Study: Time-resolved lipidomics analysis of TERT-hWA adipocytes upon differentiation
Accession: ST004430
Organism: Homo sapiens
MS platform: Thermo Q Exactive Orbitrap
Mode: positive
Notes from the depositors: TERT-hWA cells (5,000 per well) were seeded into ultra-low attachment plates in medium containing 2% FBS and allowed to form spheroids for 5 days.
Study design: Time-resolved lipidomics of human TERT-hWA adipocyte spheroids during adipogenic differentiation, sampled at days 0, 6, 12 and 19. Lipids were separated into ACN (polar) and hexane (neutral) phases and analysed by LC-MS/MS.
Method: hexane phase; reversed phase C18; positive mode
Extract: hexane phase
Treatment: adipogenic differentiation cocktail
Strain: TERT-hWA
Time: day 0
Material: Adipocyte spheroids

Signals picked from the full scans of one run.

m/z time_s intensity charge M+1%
323.1824 1680 5.4e4 - -
279.1943 1680 5.4e4 - -
307.3042 1680 4.5e4 - -
334.1863 1682 1.5e5 - -
546.3438 1682 1.5e5 - -
310.2006 1682 7.1e4 - -
267.2320 1682 6.7e4 - -
536.8037 1682 5.9e4 - -
367.2104 1682 5.7e4 - -
370.1290 1685 1.7e5 - -
333.3001 1685 1.2e5 - -
253.2164 1685 9.5e4 - -
399.2003 1685 7.9e4 - -
538.1464 1685 7.3e4 - -
399.3472 1685 5.0e4 - -
297.2057 1685 4.8e4 - -
374.2176 1685 4.8e4 - -
332.9994 1688 1.0e5 - -
290.9526 1688 6.5e4 - -
339.1784 1688 6.2e4 - -
334.2953 1688 5.5e4 - -
287.1477 1688 5.5e4 - -
276.2619 1688 5.0e4 - -
318.1915 1690 2.1e5 - -
571.4619 1690 1.1e5 - -
290.1602 1690 1.1e5 - -
281.2110 1690 6.1e4 - -
563.8226 1690 5.8e4 - -
405.2641 1690 5.6e4 - -
400.2491 1690 4.8e4 - -
261.1313 1693 5.8e4 - -
267.2686 1693 5.7e4 - -
321.2058 1696 6.9e4 - -
371.1014 1696 5.8e4 - -
439.8725 1696 5.1e4 - -
378.3215 1696 4.6e4 - -
456.8475 1698 7.0e4 - -
330.2641 1698 5.9e4 - -
688.2011 1698 5.0e4 - -
334.3318 1698 4.8e4 - -
274.8817 1701 1.2e5 - -
252.1890 1701 1.0e5 - -
409.3726 1701 9.1e4 - -
524.8347 1701 6.6e4 - -
420.2602 1703 7.1e4 - -
328.2487 1703 5.0e4 - -
299.1851 1703 4.7e4 - -
306.2642 1703 4.6e4 - -
272.1496 1706 1.6e5 - -
407.2795 1706 7.6e4 - -
332.8402 1706 6.4e4 - -
258.1705 1709 7.2e4 - -
330.9003 1711 1.9e5 - -
311.2205 1711 7.1e4 - -
524.3960 1711 6.6e4 - -
304.2124 1711 5.8e4 - -
336.2384 1711 4.6e4 - -
479.3936 1714 1.1e5 - -
269.0747 1714 5.3e4 - -
364.1753 1714 5.3e4 - -
428.1994 1717 1.6e5 - -
374.3270 1717 6.7e4 - -
329.2108 1717 6.4e4 - -
322.2956 1717 5.5e4 - -
257.1903 1719 1.5e5 - -
356.2795 1719 1.4e5 - -
261.2428 1719 1.3e5 - -
336.2021 1719 1.3e5 - -
288.2255 1719 8.5e4 - -
615.4882 1719 8.5e4 - -
272.2224 1719 5.8e4 - -
560.4239 1719 5.3e4 - -
688.5219 1722 5.4e4 - -
398.8880 1725 1.8e5 - -
291.1568 1725 5.6e4 - -
305.2456 1725 5.5e4 - -
316.2121 1727 6.8e4 - -
468.8723 1727 4.9e4 - -
672.5264 1730 6.8e4 - -
601.4723 1730 6.1e4 - -
555.1774 1730 6.1e4 - -
284.3315 1730 5.5e4 - -
366.2643 1732 1.2e5 - -
251.1637 1732 1.0e5 - -
368.2924 1732 8.1e4 - -
646.4599 1732 6.6e4 - -
300.2170 1732 5.2e4 - -
277.2160 1732 4.9e4 - -
365.1937 1732 4.8e4 - -
279.1434 1732 4.5e4 - -
271.1532 1735 1.1e5 - -
351.3304 1735 9.1e4 - -
563.3709 1735 6.7e4 - -
774.2740 1735 6.6e4 - -
330.1914 1735 5.3e4 - -
353.2301 1735 5.2e4 - -
280.1757 1735 5.2e4 - -
688.2013 1735 4.9e4 - -
425.9070 1738 7.4e4 - -
307.1894 1738 4.8e4 - -
302.1593 1738 4.6e4 - -
493.8946 1740 5.7e4 - -
279.1945 1740 4.7e4 - -
252.9976 1743 1.6e5 - -
352.2482 1743 1.3e5 - -
332.0059 1743 1.0e5 - -
462.1472 1743 6.7e4 - -
367.2103 1743 5.6e4 - -
389.2689 1743 5.4e4 - -
493.4091 1746 1.9e5 - -
255.1959 1746 1.3e5 - -
303.9852 1746 6.6e4 - -
520.4378 1746 4.8e4 - -
477.3333 1748 5.7e4 - -
402.3582 1748 5.6e4 - -
328.2484 1748 4.6e4 - -
283.2260 1751 7.8e4 - -
387.1361 1751 5.9e4 - -
311.2948 1751 5.8e4 - -
563.8224 1751 5.6e4 - -
284.3314 1751 5.0e4 - -
267.2687 1754 5.1e4 - -
323.1823 1754 4.8e4 - -
327.3820 1756 6.7e4 - -
405.2642 1756 5.4e4 - -
497.3981 1759 7.9e4 - -
352.2340 1759 6.3e4 - -
334.2953 1759 5.9e4 - -
283.1903 1762 7.9e4 - -
271.2272 1762 7.0e4 - -
538.8005 1762 6.6e4 - -
468.8725 1762 5.9e4 - -
336.2384 1762 5.2e4 - -
260.1941 1764 9.1e4 - -
298.2460 1764 6.4e4 - -
369.2979 1764 5.9e4 - -
460.3064 1764 4.8e4 - -
751.5624 1764 4.5e4 - -
268.1993 1767 5.3e4 - -
389.1125 1770 5.6e4 - -
365.1937 1770 5.1e4 - -
256.1758 1772 8.4e4 - -
284.3316 1772 5.2e4 - -
281.2108 1772 4.8e4 - -
273.1391 1775 6.6e4 - -
330.2642 1775 5.2e4 - -
339.1785 1780 6.0e4 - -
304.2124 1780 5.8e4 - -
410.9405 1780 5.7e4 - -
267.2688 1780 5.3e4 - -
281.0999 1780 4.6e4 - -
480.1586 1783 7.4e4 - -
297.2057 1783 5.8e4 - -
478.1789 1786 9.4e4 - -
276.1809 1786 7.4e4 - -
584.4741 1788 1.6e5 - -
628.5002 1788 1.1e5 - -
557.4461 1788 7.9e4 - -
285.2427 1788 7.7e4 - -
456.2304 1788 7.0e4 - -
348.2022 1788 6.7e4 - -
261.1313 1788 6.3e4 - -
386.9193 1788 5.6e4 - -
272.2225 1788 5.5e4 - -
520.4376 1788 4.6e4 - -
306.1914 1791 8.5e4 - -
371.1013 1791 6.2e4 - -
470.8125 1793 6.6e4 - -
367.2103 1793 5.9e4 - -
402.3582 1793 5.9e4 - -
272.2589 1793 5.8e4 - -
310.2231 1796 7.2e4 - -
332.8972 1796 6.5e4 - -
319.2845 1796 6.3e4 - -
554.1768 1799 1.2e5 1 49
498.4007 1799 6.8e4 - -
613.1839 1799 6.7e4 - -
332.8403 1799 4.8e4 - -
355.1734 1801 6.7e4 - -
309.2839 1801 6.5e4 - -
628.1940 1801 6.3e4 - -
556.9443 1801 5.4e4 - -
568.3249 1801 5.0e4 - -
377.3268 1804 8.1e4 - -
463.1316 1804 7.2e4 - -
387.1363 1804 5.8e4 - -
300.2170 1804 5.5e4 - -
353.2303 1804 5.4e4 - -
378.3212 1804 4.8e4 - -
315.1500 1807 9.0e4 - -
278.2694 1807 7.3e4 - -
305.1722 1807 5.7e4 - -
659.5143 1807 5.3e4 - -
276.2619 1807 4.7e4 - -
384.2082 1809 1.5e5 - -
429.3192 1809 6.6e4 - -
400.2975 1812 7.9e4 - -
585.4770 1812 5.6e4 - -
562.5207 1815 7.6e4 - -
252.0507 1815 7.2e4 - -
585.4500 1815 7.1e4 - -
818.7815 1815 7.1e4 - -
588.5533 1815 5.5e4 - -
305.2454 1815 4.9e4 - -
466.8757 1817 1.5e5 - -
297.1314 1817 1.2e5 - -
309.1678 1817 9.2e4 - -
279.1803 1817 6.6e4 - -
601.4723 1817 5.7e4 - -
470.2464 1820 1.0e5 - -
322.2956 1820 5.9e4 - -
262.1653 1823 1.2e5 - -
385.1842 1823 1.2e5 - -
468.8727 1823 6.1e4 - -
353.1941 1823 5.5e4 - -
389.1126 1823 5.4e4 - -
341.2671 1823 4.8e4 - -
306.2641 1823 4.6e4 - -
896.7985 1825 6.0e4 - -
272.2587 1828 5.7e4 - -
477.3332 1828 5.0e4 - -
426.2187 1828 4.9e4 - -
290.1961 1831 7.7e4 - -
273.1390 1831 6.1e4 - -
268.1992 1831 5.8e4 - -
347.8904 1831 5.0e4 - -
400.8848 1833 8.1e4 - -
292.1758 1833 6.0e4 - -
563.8223 1833 5.8e4 - -
311.2947 1833 5.7e4 - -
301.9884 1833 5.1e4 - -
429.2618 1836 1.3e5 - -
441.2107 1836 7.1e4 - -
288.2172 1836 5.9e4 - -
334.2952 1836 5.7e4 - -
416.3742 1836 5.3e4 - -
285.1313 1838 1.8e5 - -
341.1576 1838 1.7e5 - -
251.1263 1838 1.4e5 - -
738.8258 1838 6.6e4 - -
353.2303 1838 5.9e4 - -
493.4450 1838 5.2e4 - -
257.2115 1838 4.7e4 - -
702.5371 1841 7.8e4 - -
399.2500 1841 6.9e4 - -
323.1823 1841 6.5e4 - -
272.2225 1841 5.3e4 - -
253.1420 1844 1.2e5 - -
300.1810 1844 6.7e4 - -
462.1471 1844 6.3e4 - -
363.3112 1844 5.4e4 - -
291.1568 1844 5.2e4 - -
267.2686 1844 5.2e4 - -
408.3326 1844 4.6e4 - -
483.4095 1846 1.7e5 - -
391.1077 1846 1.3e5 - -
310.2004 1846 6.2e4 - -
341.2674 1846 5.2e4 - -
307.1520 1846 5.2e4 - -
277.2157 1846 4.9e4 - -
274.1886 1849 7.8e4 - -
316.2120 1849 6.3e4 - -
439.2317 1849 5.8e4 - -
280.1756 1849 4.9e4 - -
267.1207 1852 2.0e5 - -
367.1732 1852 1.1e5 - -
455.3139 1852 7.2e4 - -
348.2021 1852 6.2e4 - -
371.1012 1852 6.0e4 - -
269.1749 1854 1.2e5 - -
397.1841 1854 1.1e5 - -
265.1050 1854 7.1e4 - -
269.0746 1854 5.5e4 - -
288.1808 1857 1.2e5 - -
261.1313 1857 6.3e4 - -
281.2108 1857 5.4e4 - -
276.2174 1860 7.2e4 - -
332.2067 1862 1.3e5 - -
297.2053 1862 5.4e4 - -
279.1941 1862 5.3e4 - -
545.8941 1862 4.9e4 - -
497.4251 1865 9.5e4 - -
290.9526 1865 7.0e4 - -
322.2956 1865 6.0e4 - -
631.8096 1865 5.1e4 - -
287.9618 1868 1.2e5 - -
442.3020 1868 1.1e5 - -
337.2352 1868 9.9e4 - -
339.1784 1868 7.0e4 - -
476.4191 1868 5.7e4 - -
567.8928 1868 5.6e4 - -
442.2152 1868 5.4e4 - -
380.2799 1870 1.4e5 - -
293.1363 1870 8.8e4 - -
777.8128 1870 5.6e4 - -
325.1628 1873 1.4e5 - -
456.2303 1873 6.7e4 - -
304.2123 1873 6.1e4 - -
305.1722 1873 5.8e4 - -
290.1959 1873 5.0e4 - -
337.1626 1875 7.3e4 - -
257.1749 1875 6.1e4 - -
439.8724 1875 6.0e4 - -
374.3269 1875 5.4e4 - -
555.1777 1875 5.4e4 - -
567.3220 1878 1.5e5 - -
255.1212 1878 8.7e4 - -
626.2123 1878 6.5e4 - -
538.1459 1878 6.5e4 - -
405.2638 1878 5.8e4 - -
290.2773 1878 5.6e4 - -
264.9101 1878 5.2e4 - -
344.8661 1881 1.4e5 - -
311.9295 1883 2.1e5 - -
310.2002 1883 5.7e4 - -
387.1360 1886 6.3e4 - -
311.2948 1886 5.9e4 - -
305.2455 1886 5.7e4 - -
507.8602 1886 5.2e4 - -
272.2588 1889 5.1e4 - -
346.0320 1891 6.1e4 - -
273.1390 1891 5.3e4 - -
641.8384 1894 1.1e5 - -
684.8041 1894 9.9e4 - -
306.9435 1897 1.3e5 - -
309.2275 1897 1.2e5 - -
352.9834 1897 1.1e5 - -
331.2235 1897 9.6e4 - -
365.1938 1897 5.5e4 - -
604.7908 1899 6.2e4 - -
359.8593 1899 5.7e4 - -
806.8131 1899 5.7e4 - -
369.2979 1899 5.1e4 - -
279.2322 1902 1.4e5 - -
385.2355 1902 1.0e5 - -
686.4400 1902 9.9e4 - -
301.9884 1902 5.7e4 - -
545.8940 1902 5.2e4 - -
299.1470 1905 1.6e5 - -
453.3986 1905 1.0e5 - -
738.8256 1905 6.8e4 - -
568.3252 1905 5.6e4 - -
311.1470 1907 1.9e5 - -
385.1544 1907 9.5e4 - -
536.8036 1907 7.5e4 - -
478.9274 1907 6.9e4 - -
353.1939 1907 6.7e4 - -
562.5207 1907 6.6e4 - -
316.2122 1907 5.5e4 - -
268.1991 1907 5.0e4 - -
493.8948 1907 4.6e4 - -
329.1576 1910 1.7e5 - -
369.8882 1910 1.6e5 - -
527.4357 1910 1.4e5 - -
374.3270 1910 6.1e4 - -
585.4770 1910 5.7e4 - -
288.2172 1910 5.6e4 - -
330.2641 1910 5.1e4 - -
281.1736 1912 1.7e5 - -
349.0605 1912 1.6e5 - -
616.8164 1912 1.1e5 - -
555.4665 1912 8.2e4 - -
253.1050 1912 7.2e4 - -
272.2224 1912 5.3e4 - -
323.1824 1912 5.3e4 - -
369.1890 1915 1.2e5 - -
488.9563 1915 1.1e5 - -
400.2336 1915 9.1e4 - -
362.2270 1915 6.5e4 - -
646.4601 1915 5.6e4 - -
429.3196 1915 5.2e4 - -
276.1808 1918 6.8e4 - -
276.1447 1918 5.9e4 - -
400.8847 1918 5.9e4 - -
286.1653 1918 5.7e4 - -
389.1124 1918 4.8e4 - -
320.2436 1920 8.5e4 - -
454.2935 1920 7.4e4 - -
538.1459 1920 6.0e4 - -
287.1475 1920 5.9e4 - -
832.2418 1920 5.6e4 - -
588.5530 1920 5.4e4 - -
295.1519 1923 1.2e5 - -
327.1786 1923 1.1e5 - -
325.1995 1923 9.7e4 - -
355.1733 1923 6.8e4 - -
818.7813 1923 6.7e4 - -
470.8125 1923 6.2e4 - -
357.2038 1923 6.1e4 - -
886.7683 1923 5.0e4 - -
415.2731 1926 1.9e5 - -
505.8637 1926 1.5e5 - -
293.1731 1926 1.4e5 - -
602.8507 1926 1.0e5 - -
265.1421 1926 9.3e4 - -
268.1757 1926 7.6e4 - -
283.1755 1926 6.9e4 - -
301.1636 1926 6.8e4 - -
348.2021 1926 6.0e4 - -
974.8146 1926 6.0e4 - -
